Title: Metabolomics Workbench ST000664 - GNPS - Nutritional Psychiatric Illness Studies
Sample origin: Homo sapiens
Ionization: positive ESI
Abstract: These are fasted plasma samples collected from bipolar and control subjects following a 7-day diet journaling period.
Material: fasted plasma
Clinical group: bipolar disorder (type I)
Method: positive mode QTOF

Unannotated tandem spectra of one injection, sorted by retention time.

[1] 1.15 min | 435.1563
193.015 21
211.025 7
305.141 24
314.998 6
323.144 11
375.016 11
389.336 3
435.154 100

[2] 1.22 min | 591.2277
116.966 10
195.035 100
531.322 5
532.251 12
591.226 23

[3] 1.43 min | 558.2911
86.096 1
104.104 4
319.195 19
337.196 3
362.227 3
373.307 1
443.181 4
455.173 1
455.195 3
475.010 4
499.156 1
499.197 11
499.235 5
502.259 19
505.410 10
523.432 5
541.439 4
558.286 100

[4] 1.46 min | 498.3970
89.059 5
124.999 6
133.086 11
177.113 7
184.072 66
185.078 29
186.078 24
195.117 3
221.149 6
327.200 39
372.969 6
427.358 6
480.412 5
481.370 24
481.393 5
498.393 100

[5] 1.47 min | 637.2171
59.063 13
134.091 1
178.114 1
221.133 1
247.210 1
291.232 2
293.237 2
494.295 1
619.419 1
620.398 1
620.425 3
637.216 100

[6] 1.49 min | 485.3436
89.062 4
116.965 4
121.100 4
133.094 22
209.112 5
264.245 8
359.197 7
359.216 5
365.111 5
404.374 3
414.344 10
425.129 3
425.155 54
432.356 23
443.153 18
450.356 5
485.341 100

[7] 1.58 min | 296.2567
87.044 15
88.074 22
109.096 7
116.974 13
149.022 100
150.036 23
166.012 34
184.020 24
184.027 8
195.036 51
205.087 22
210.031 14
238.081 14
238.095 19
240.084 5
279.156 39
279.199 5
279.228 8

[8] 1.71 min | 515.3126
71.079 1
86.102 1
104.108 14
136.931 2
162.945 4
163.016 1
184.069 2
192.956 1
236.984 1
240.098 3
242.918 1
260.915 1
286.937 1
295.186 1
295.203 1
296.061 2
313.273 6
329.205 1
330.214 1
330.226 1
367.141 1
419.201 1
419.250 1
419.267 1
431.185 5
455.174 1
462.398 1
475.219 1
478.221 1
478.253 5
478.323 11
478.341 3
485.777 9
498.327 1
515.311 100

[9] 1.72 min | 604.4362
85.103 1
89.063 1
104.107 1
133.087 4
165.091 2
175.104 1
177.111 2
184.073 2
261.219 2
305.246 6
349.271 3
447.250 3
447.267 3
460.255 3
507.326 2
519.313 3
519.333 3
546.359 22
587.409 24
602.506 1
604.437 100

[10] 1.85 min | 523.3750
86.098 4
104.108 23
105.111 5
125.001 6
184.074 100
185.077 27
340.293 6
505.347 47

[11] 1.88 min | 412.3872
59.063 100
100.113 21
146.877 5
150.037 6
217.016 52
218.023 49
232.983 29
235.024 5
293.005 38
293.174 5
352.036 9
352.220 8
352.316 6
359.298 11
395.194 6
395.251 4
412.390 91

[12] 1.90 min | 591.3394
59.063 13
427.029 2
494.418 3
531.296 2
533.350 39
573.448 4
574.411 9
591.340 100

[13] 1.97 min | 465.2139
59.063 4
119.086 13
131.090 4
149.050 4
165.048 7
167.066 9
195.036 13
197.071 7
220.126 40
222.137 6
223.150 9
225.072 7
235.147 100
236.155 8
237.163 32
281.115 18
299.116 4
313.127 6
313.141 6
331.146 57
361.208 6
405.176 6
429.324 4
430.092 4
430.349 7
448.346 15
465.214 24

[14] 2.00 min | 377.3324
59.063 13
98.978 7
195.032 9
256.965 100
274.976 16
317.023 11
319.196 62

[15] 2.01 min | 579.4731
59.063 28
171.148 7
184.073 14
217.014 6
299.279 9
355.221 30
385.281 8
385.295 8
475.000 3
480.350 6
519.231 15
519.253 7
579.472 100

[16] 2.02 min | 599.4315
195.037 6
319.195 100
337.207 12
599.434 61

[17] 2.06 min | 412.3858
59.063 80
217.015 16
218.024 14
232.983 6
352.045 12
412.385 100

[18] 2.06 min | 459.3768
59.062 32
184.073 4
297.251 12
401.189 4
442.311 4
459.375 100

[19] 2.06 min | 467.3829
59.062 25
67.056 3
107.086 3
121.107 5
125.131 3
236.185 7
273.271 8
280.237 8
386.352 10
390.339 7
390.359 14
403.352 5
404.364 60
409.371 7
414.336 23
431.344 10
432.344 4
432.356 27
450.352 26
450.379 18
467.379 100

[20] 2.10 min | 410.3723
59.063 48
113.133 2
149.023 16
167.034 3
279.161 2
375.255 4
393.227 6
393.317 3
410.373 100

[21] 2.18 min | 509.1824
104.109 3
105.111 2
125.002 1
147.116 3
159.079 3
175.012 1
215.139 1
223.055 13
227.055 1
241.055 2
279.125 5
321.030 5
335.175 4
397.059 9
453.125 26
509.186 100

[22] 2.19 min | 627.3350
97.076 100
610.256 37
610.277 6

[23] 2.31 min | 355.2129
295.194 100
313.205 16
355.217 9

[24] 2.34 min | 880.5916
119.086 5
151.096 4
333.301 4
350.329 12
368.247 5
397.202 6
531.273 100
548.299 41
820.556 9
880.589 21

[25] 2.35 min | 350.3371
89.061 27
133.086 8
151.097 100
333.300 28

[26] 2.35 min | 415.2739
295.194 100
313.205 17
355.216 19

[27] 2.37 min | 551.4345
119.085 17
120.090 7
237.164 6
238.168 5
295.194 100
313.206 21
534.289 53
551.432 78

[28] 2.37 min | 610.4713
184.074 6
185.116 5
195.035 5
209.156 5
232.980 9
233.984 5
261.216 4
277.215 12
279.231 48
281.245 4
293.006 7
294.008 5
295.195 42
295.228 7
297.244 8
313.199 6
315.250 8
354.232 36
355.072 8
373.342 5
403.354 21
415.202 5
416.209 24
463.347 6
489.218 14
489.236 6
490.226 94
508.232 13
529.442 4
539.444 9
550.240 14
550.272 13
557.454 55
575.466 100
593.475 91
610.480 63

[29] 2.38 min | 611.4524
295.193 100
313.202 21
355.221 12
551.431 75
569.436 6
576.472 11
594.474 7
611.452 35

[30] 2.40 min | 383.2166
83.052 14
115.056 4
117.069 4
119.086 100
147.116 13
195.038 9
211.055 12
215.083 7
227.086 7
283.130 12
285.265 8
301.215 25
323.174 6
323.216 4
327.126 6
